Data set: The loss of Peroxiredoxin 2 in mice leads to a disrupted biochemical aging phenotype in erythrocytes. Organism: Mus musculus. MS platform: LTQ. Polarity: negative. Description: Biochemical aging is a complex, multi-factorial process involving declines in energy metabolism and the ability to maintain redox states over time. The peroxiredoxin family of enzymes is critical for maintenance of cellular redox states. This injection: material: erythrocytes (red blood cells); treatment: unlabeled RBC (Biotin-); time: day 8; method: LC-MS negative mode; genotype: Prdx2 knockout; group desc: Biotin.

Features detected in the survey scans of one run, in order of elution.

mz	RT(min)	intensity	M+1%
421.1	4.15	1.9e3	-
250.2	4.15	1.8e3	-
514.3	4.15	1.6e3	-
512.9	4.15	1.4e3	-
305.2	4.15	1.4e3	-
309.1	4.15	1.4e3	-
307.1	4.15	1.4e3	-
418.4	4.16	3.4e3	-
396.5	4.16	2.5e3	-
398.6	4.16	2.2e3	-
443.5	4.16	1.8e3	-
484.5	4.16	1.8e3	-
524.7	4.16	1.8e3	-
461.4	4.16	1.5e3	-
313.1	4.17	8.2e3	-
162.1	4.17	7.5e3	-
303.0	4.17	2.7e3	-
378.7	4.17	2.4e3	38
332.5	4.17	1.7e3	-
236.2	4.17	1.4e3	-
445.0	4.17	1.4e3	-
530.3	4.17	1.4e3	-
328.6	4.18	4.3e3	-
455.6	4.18	1.8e3	-
626.8	4.18	1.8e3	-
586.3	4.18	1.8e3	-
526.6	4.18	1.7e3	-
368.4	4.18	1.5e3	-
459.5	4.18	1.4e3	-
372.6	4.18	3.1e3	-
226.2	4.18	2.0e3	-
386.5	4.18	1.7e3	-
339.1	4.18	1.7e3	-
554.0	4.18	1.5e3	-
558.4	4.18	1.5e3	-
305.4	4.18	1.4e3	-
674.4	4.18	1.4e3	-
673.3	4.18	1.4e3	-
301.5	4.19	1.8e3	-
310.5	4.19	1.7e3	-
